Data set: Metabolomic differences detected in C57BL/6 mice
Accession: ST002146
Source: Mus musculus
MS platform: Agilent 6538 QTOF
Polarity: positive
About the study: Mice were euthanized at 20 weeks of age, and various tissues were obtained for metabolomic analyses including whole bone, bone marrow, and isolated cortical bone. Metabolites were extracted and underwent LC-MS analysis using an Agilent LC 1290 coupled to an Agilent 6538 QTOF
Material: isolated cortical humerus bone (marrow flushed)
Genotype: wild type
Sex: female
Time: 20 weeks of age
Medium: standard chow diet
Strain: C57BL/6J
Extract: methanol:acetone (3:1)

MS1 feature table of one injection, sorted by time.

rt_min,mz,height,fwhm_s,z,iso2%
2.52,1032.731,2.1e3,29,-,-
2.52,692.799,2.0e3,11,-,-
2.52,999.765,1.9e3,10,-,-
2.52,1049.722,1.8e3,14,-,-
2.52,709.810,1.7e3,12,-,-
2.52,438.886,1.7e3,22,-,-
2.52,240.171,1.7e3,18,-,-
2.52,1033.751,1.4e3,8,-,-
2.54,1297.696,2.7e3,10,-,-
2.54,1382.669,2.6e3,11,-,-
2.54,675.805,2.5e3,35,-,-
2.54,896.760,2.5e3,12,-,-
2.54,504.820,2.4e3,27,2,-
2.54,1066.721,1.9e3,8,-,-
2.54,228.155,1.5e3,10,-,-
2.54,1168.707,1.5e3,30,-,-
2.57,991.603,3.4e3,14,1,-
2.57,532.347,3.3e3,14,-,-
2.57,1467.664,2.0e3,11,-,-
2.57,480.864,1.9e3,8,-,-
2.57,905.776,1.6e3,18,-,-
2.57,1270.681,1.6e3,11,-,-
2.57,846.809,1.5e3,8,-,-
2.57,163.125,1.5e3,7,-,-
2.57,301.895,1.4e3,15,-,-
2.57,754.829,1.3e3,7,-,-
2.57,1228.694,1.2e3,11,-,-
2.59,417.280,2.4e3,14,-,-
2.59,693.843,2.0e3,12,-,-
2.59,795.807,1.8e3,20,-,-
2.59,786.787,1.7e3,7,-,-
2.59,769.798,1.7e3,15,-,-
2.59,701.808,1.6e3,16,-,-
2.59,1143.716,1.6e3,11,-,-
2.59,245.939,1.4e3,15,-,-
2.59,854.777,1.4e3,15,-,-
2.61,685.350,2.9e3,14,-,-
2.61,590.835,2.9e3,44,-,-
2.61,178.117,2.6e3,40,-,-
2.61,990.748,1.7e3,14,-,-
2.61,820.792,1.6e3,11,-,-
2.61,1126.730,1.4e3,14,-,-
2.61,1194.709,1.4e3,16,-,-
2.64,523.804,3.3e3,29,-,-
2.64,518.334,2.9e3,14,-,-
2.64,972.634,2.6e3,15,-,-
2.64,489.298,2.6e3,12,-,-
2.64,336.918,1.9e3,14,-,-
2.64,639.896,1.8e3,20,-,-
2.64,1058.742,1.7e3,11,-,-
2.64,973.760,1.7e3,15,-,-
2.64,996.818,1.6e3,5,-,-
2.64,633.823,1.6e3,14,-,-
2.64,190.140,1.5e3,5,-,-
2.66,217.097,6.9e3,10,-,-
2.66,573.315,4.8e3,11,-,-
2.66,461.188,4.0e3,14,-,-
2.66,993.565,3.9e3,14,-,-
2.66,457.268,2.9e3,8,-,-
2.66,576.376,2.2e3,11,-,-
2.66,208.147,2.2e3,15,-,-
2.66,510.281,2.1e3,10,-,-
2.66,690.888,1.9e3,12,-,-
2.66,911.844,1.8e3,12,-,-
2.66,418.944,1.7e3,11,-,-
2.66,758.876,1.7e3,12,-,-
2.66,565.837,1.5e3,12,-,-
2.66,491.924,1.5e3,8,-,-
2.66,644.886,1.4e3,12,-,-
2.68,338.964,4.0e3,12,-,-
2.68,924.634,3.4e3,8,1,-
2.68,931.598,2.8e3,25,-,-
2.68,487.822,2.0e3,8,-,-
2.68,463.873,1.7e3,11,-,-
2.68,894.852,1.7e3,8,-,-
2.68,616.839,1.3e3,10,-,-
2.68,741.890,1.2e3,10,-,-
2.70,945.565,6.8e3,10,1,-
2.70,242.922,5.6e3,12,-,-
2.70,234.976,3.5e3,22,-,-
2.70,415.186,2.5e3,11,-,-
2.70,605.918,2.3e3,8,-,-
2.70,465.297,1.9e3,12,-,-
2.70,395.886,1.8e3,12,-,-
2.70,559.913,1.5e3,10,-,-
2.70,324.322,1.1e3,19,-,-
2.73,551.820,5.9e3,19,-,-
2.73,338.958,4.2e3,15,-,-
2.73,407.014,4.0e3,16,-,-
2.73,449.021,3.5e3,19,-,-
2.73,575.116,2.4e3,10,-,-
2.73,361.005,1.9e3,8,-,-
2.73,469.945,1.6e3,11,-,-
2.73,684.822,1.4e3,11,-,-
2.73,199.125,1.4e3,14,-,-
2.73,660.094,1.3e3,7,-,-
2.75,160.127,4.4e3,12,-,-
2.75,548.842,4.3e3,12,2,-
2.75,332.953,2.7e3,12,-,-
2.75,584.293,2.2e3,19,-,-
2.75,428.990,1.7e3,10,-,-
2.75,352.890,1.4e3,10,-,-
2.75,344.887,1.4e3,22,-,-
2.75,466.010,1.3e3,14,-,-
2.75,303.135,1.3e3,29,-,-
2.75,278.231,1.2e3,10,-,-
2.77,212.951,3.4e3,15,-,-
2.77,560.308,3.0e3,10,-,-
2.77,524.122,2.7e3,14,-,-
2.77,296.289,2.5e3,57,-,-
2.77,493.113,1.8e3,8,-,-
2.77,354.931,1.7e3,7,-,-
2.79,505.219,5.5e3,14,-,-
2.79,526.833,4.3e3,19,2,-
2.79,333.969,2.6e3,22,-,-
2.79,527.328,2.5e3,10,-,-
2.79,174.998,2.5e3,12,-,-
2.79,622.908,2.0e3,16,-,-
2.79,486.931,1.4e3,14,-,-
2.79,562.863,1.4e3,10,-,-
2.79,273.160,1.3e3,16,-,-
2.79,171.146,1.2e3,8,-,-
2.82,583.285,6.8e3,29,-,-
2.82,147.087,6.7e3,64,-,-
2.82,459.211,5.4e3,14,-,-
2.82,329.018,3.4e3,20,-,-
2.82,307.041,2.9e3,15,-,-
2.82,268.257,2.7e3,89,-,-
2.82,533.840,2.0e3,23,-,-
2.82,263.200,1.8e3,60,-,-
2.82,567.294,1.6e3,22,-,-
2.82,540.846,1.6e3,10,-,-
2.82,350.959,1.4e3,15,-,-
2.82,440.929,1.4e3,14,-,-
2.82,483.002,1.1e3,5,-,-
2.84,1021.617,7.0e3,14,1,25
2.84,1037.587,5.2e3,12,1,30
2.84,538.277,4.8e3,8,2,-
2.84,198.125,4.4e3,93,-,-
2.84,595.332,3.6e3,30,2,-
2.84,103.127,3.3e3,14,-,-
2.84,729.382,2.6e3,5,-,-
2.84,599.259,2.4e3,19,-,-
2.84,398.020,2.2e3,16,-,-
2.84,355.948,2.0e3,20,-,-
2.84,968.660,1.9e3,18,-,-
2.84,1035.626,1.8e3,44,-,-
2.84,487.307,1.8e3,16,-,-
2.84,246.136,1.8e3,18,-,-
2.84,1016.658,1.3e3,12,-,-
2.86,486.264,5.0e3,8,2,-
2.86,126.089,4.2e3,48,-,-
2.86,509.841,3.0e3,26,-,-
2.86,949.537,2.9e3,12,1,-
2.86,511.311,1.9e3,7,-,-
2.86,935.568,1.8e3,7,-,-
2.86,745.351,1.5e3,10,-,-
2.86,753.921,1.4e3,16,-,-
2.86,236.049,1.1e3,16,-,-
2.88,503.813,5.4e3,18,2,-
2.88,499.808,4.2e3,12,-,-
2.88,464.990,3.4e3,12,-,-
2.88,213.144,3.2e3,60,-,-
2.88,437.969,3.0e3,10,-,-
2.88,254.244,2.9e3,69,-,-
2.88,521.816,2.6e3,10,-,-
2.88,208.152,2.4e3,25,-,-
2.88,603.318,2.0e3,12,-,-
2.88,395.983,2.0e3,15,-,-
2.88,685.933,1.9e3,12,-,-
2.88,377.146,1.7e3,15,-,-
2.88,633.823,1.7e3,8,-,-
2.88,522.944,1.5e3,11,-,-
2.88,658.915,1.5e3,14,-,-
2.88,649.291,1.4e3,14,-,-
2.88,277.118,1.2e3,8,-,-
2.88,250.075,1.2e3,8,-,-
2.88,435.933,1.1e3,12,-,-
2.91,397.001,6.3e3,11,-,-
2.91,344.164,5.0e3,18,-,-
2.91,358.176,4.9e3,18,-,-
2.91,447.997,4.7e3,23,-,-
2.91,532.973,4.1e3,16,-,-
2.91,600.963,3.0e3,15,-,-
2.91,369.980,2.7e3,23,-,-
2.91,149.110,2.2e3,37,-,-
2.91,165.135,2.1e3,45,-,-
2.91,493.345,2.1e3,16,-,-
2.91,628.336,2.0e3,25,-,-
2.91,335.872,1.7e3,11,-,-
2.91,487.814,1.7e3,7,-,-
2.91,736.934,1.5e3,27,-,-
2.93,514.272,5.3e3,12,2,-
2.93,526.330,2.6e3,20,-,-
2.93,327.996,2.3e3,22,-,-
2.93,549.967,2.0e3,18,-,-
2.93,389.243,1.6e3,38,-,-
2.93,168.097,1.6e3,23,-,-
2.93,182.113,1.6e3,22,-,-
2.93,505.954,1.6e3,15,-,-
2.93,371.977,1.3e3,18,-,-
2.93,276.904,1.1e3,12,-,-
2.95,139.914,2.7e3,11,-,-
2.95,128.104,2.5e3,18,-,-
2.95,668.943,2.3e3,16,-,-
2.95,412.971,1.8e3,11,-,-
2.95,433.070,1.7e3,18,-,-
2.95,164.925,1.6e3,41,-,-
2.95,231.117,1.3e3,12,-,-
2.98,515.985,4.1e3,42,-,-
2.98,502.003,1.9e3,38,-,-
2.98,131.157,1.7e3,14,-,-
2.98,721.561,1.4e3,18,-,-
2.98,501.793,1.2e3,11,-,-
3.00,131.959,5.4e3,78,-,-
3.00,320.090,5.3e3,18,-,-
3.00,573.832,4.5e3,8,-,-
3.00,157.136,3.8e3,14,-,-
3.00,548.850,3.5e3,8,-,-
3.00,379.188,3.2e3,14,-,-
3.00,570.853,2.7e3,16,2,-
3.00,278.225,1.5e3,12,-,-
3.00,974.873,1.1e3,12,-,-
3.02,583.965,2.8e3,19,-,-
3.02,336.064,2.5e3,18,-,-
3.02,994.567,2.2e3,12,-,-
3.02,561.288,2.0e3,29,-,-
3.02,590.928,1.6e3,12,-,-
3.02,142.945,1.3e3,22,-,-
3.02,555.847,1.3e3,10,-,-
3.04,385.171,5.8e3,8,-,-
3.04,507.128,5.4e3,12,-,-
3.04,456.131,4.9e3,7,-,-
3.04,149.110,3.0e3,35,-,-
3.04,524.122,2.4e3,5,-,-
3.04,1081.615,2.2e3,41,1,-
3.04,545.824,2.1e3,14,-,-
3.04,209.036,2.0e3,27,-,-
3.04,578.306,1.8e3,15,-,-
3.04,442.120,1.8e3,26,-,-
3.04,773.411,1.6e3,12,-,-
3.07,627.308,5.9e3,26,-,-
3.07,508.774,5.8e3,10,2,-
3.07,539.222,5.7e3,12,-,-
3.07,425.131,3.6e3,14,-,-
3.07,373.118,3.5e3,22,-,-
3.07,1065.642,2.7e3,22,1,-
3.07,625.333,2.6e3,11,-,-
3.07,180.142,2.5e3,7,-,-
3.07,178.154,2.2e3,93,-,-
3.07,643.103,2.1e3,7,-,-
3.07,285.006,2.1e3,33,-,-
3.07,523.103,1.9e3,16,-,-
3.07,651.961,1.9e3,14,-,-
3.07,711.089,1.5e3,11,-,-
3.07,429.113,1.5e3,8,-,-
3.07,250.196,1.3e3,20,-,-
3.07,479.104,1.2e3,7,-,-
3.09,459.270,5.9e3,11,-,-
3.09,567.327,4.9e3,15,-,-
3.09,617.340,2.9e3,18,-,-
3.09,549.828,2.6e3,15,-,-
3.09,525.205,2.5e3,18,-,-
3.09,562.360,2.1e3,12,2,-
3.09,493.113,2.0e3,12,-,-
3.09,268.958,1.9e3,15,-,-
3.09,641.930,1.4e3,11,-,-
3.09,121.964,1.2e3,30,-,-
3.09,555.306,1.2e3,10,-,-
3.09,259.108,1.1e3,15,-,-
3.11,525.827,5.9e3,23,-,-
3.11,1017.643,5.7e3,22,1,24
3.11,1033.613,5.5e3,19,1,-
3.11,352.988,4.0e3,20,-,-
3.11,554.306,4.0e3,14,2,-
3.11,503.235,4.0e3,15,-,-
3.11,234.976,2.8e3,5,-,-
3.11,119.123,2.7e3,15,-,-
3.11,131.161,1.7e3,10,-,-
3.11,709.912,1.5e3,10,-,-
3.11,789.374,1.2e3,12,-,-
3.13,135.102,5.2e3,109,-,-
3.13,525.819,5.0e3,19,2,-
3.13,252.987,4.9e3,18,-,-
3.13,521.823,4.0e3,16,-,-
3.13,531.857,3.4e3,37,-,-
3.13,196.982,3.2e3,15,-,-
3.13,133.956,2.8e3,69,-,-
3.13,617.227,2.3e3,10,-,-
3.13,315.094,2.2e3,14,-,-
3.13,199.125,1.4e3,29,-,-
3.13,249.031,1.3e3,14,-,-
3.13,267.073,1.3e3,26,-,-
3.16,547.832,5.5e3,7,2,-
3.16,196.977,4.2e3,12,-,-
3.16,110.093,3.1e3,29,-,-
3.16,565.217,2.4e3,12,-,-
3.16,178.117,1.8e3,10,-,-
3.16,212.997,1.5e3,15,-,-
3.16,202.175,1.3e3,15,-,-
3.16,332.953,1.2e3,11,-,-
3.16,752.814,1.1e3,11,-,-
3.16,233.911,1.1e3,14,-,-
3.18,127.118,1.2e3,18,-,-
3.20,606.380,3.0e3,10,-,-
3.20,598.391,2.8e3,11,2,-
3.20,128.104,2.2e3,10,-,-
3.20,489.882,1.8e3,29,-,-
3.20,270.975,1.6e3,30,-,-
3.20,794.787,1.2e3,20,-,-
3.20,504.836,1.2e3,8,-,-
3.23,139.910,4.0e3,48,-,-
3.23,523.804,3.0e3,8,-,-
3.23,213.144,2.4e3,54,-,-
3.23,329.018,2.1e3,15,-,-
3.23,639.351,1.9e3,15,-,-
3.23,315.156,1.8e3,29,-,-
3.23,437.874,1.4e3,8,-,-
3.23,719.945,1.3e3,12,-,-
3.25,112.046,7.0e3,41,-,-
3.25,576.317,4.4e3,16,-,-
3.25,104.954,4.0e3,16,-,-
3.25,538.277,3.3e3,14,2,-
3.25,1037.591,2.6e3,16,-,-
3.25,777.799,2.0e3,20,-,-
3.25,752.804,1.9e3,8,-,-
3.25,570.862,1.8e3,10,2,-
3.25,256.957,1.5e3,27,-,-
3.25,240.230,1.5e3,12,-,-
3.25,736.831,1.5e3,12,-,-
3.25,1117.748,1.1e3,8,-,-
3.27,589.812,4.0e3,27,-,-
3.27,608.969,2.8e3,27,-,-
3.27,702.859,2.1e3,12,-,-
3.27,278.225,1.9e3,8,-,-
3.27,888.784,1.7e3,20,-,-
3.27,761.829,1.3e3,10,-,-
3.27,1024.756,1.2e3,11,-,-
3.29,160.127,6.2e3,30,-,-
3.29,567.336,5.7e3,12,-,-
3.29,582.806,4.7e3,23,2,-
3.29,563.853,4.2e3,38,-,-
3.29,404.912,2.7e3,29,-,-
3.29,647.343,2.6e3,14,2,-
3.29,571.843,2.4e3,12,-,-
3.29,505.860,2.4e3,27,-,-
3.29,634.865,2.2e3,31,-,-
3.29,423.211,1.7e3,18,-,-
3.29,368.964,1.6e3,18,-,-
3.29,634.971,1.5e3,18,-,-
3.29,744.848,1.3e3,15,-,-
3.32,671.337,3.5e3,29,-,-
3.32,311.008,3.1e3,34,-,-
3.32,503.297,3.1e3,11,-,-
3.32,667.828,2.1e3,15,-,-
3.32,585.866,1.9e3,11,-,-
3.32,420.212,1.8e3,10,-,-
3.32,820.802,1.8e3,19,-,-
3.32,188.141,1.4e3,12,-,-
3.32,906.813,1.2e3,25,-,-
3.34,547.840,5.8e3,19,-,-
3.34,576.326,3.6e3,18,2,-
3.34,540.878,3.4e3,27,-,-
3.34,687.309,2.5e3,20,-,-
3.34,1061.667,2.3e3,20,1,-
3.34,693.843,2.2e3,29,-,-
3.34,583.973,2.1e3,18,3,-
3.34,610.257,1.9e3,11,-,-
3.34,990.780,1.8e3,19,-,-
3.34,1007.765,1.7e3,25,-,-
3.34,296.038,1.6e3,40,-,-
3.34,616.830,1.6e3,42,-,-
3.34,126.969,1.3e3,8,-,-
3.34,903.752,1.2e3,10,-,-
3.34,930.765,1.1e3,23,-,-
3.36,431.010,4.5e3,29,-,-
3.36,1077.641,4.4e3,19,1,30
3.36,624.846,3.9e3,15,-,-
3.36,549.364,3.2e3,12,-,-
3.36,566.979,3.1e3,35,-,-
3.36,163.130,2.4e3,25,-,-
3.36,547.263,2.3e3,11,-,-
3.36,131.161,2.0e3,30,-,-
3.36,282.277,1.9e3,10,-,-
3.36,923.799,1.8e3,16,-,-
3.36,838.824,1.8e3,25,-,-
3.36,661.256,1.8e3,10,-,-
3.36,327.896,1.8e3,25,-,-
3.36,189.134,1.5e3,52,-,-
3.36,273.160,1.1e3,14,-,-
3.38,562.368,4.6e3,18,-,-
3.38,498.992,4.5e3,38,-,-
3.38,128.140,2.3e3,19,-,-
3.38,599.846,2.2e3,29,-,-
3.38,163.125,2.2e3,26,-,-
3.38,955.777,1.9e3,16,-,-
3.38,751.803,1.8e3,16,-,-
3.38,819.776,1.8e3,11,-,-
3.38,578.306,1.6e3,18,-,-
3.38,395.983,1.5e3,10,-,-
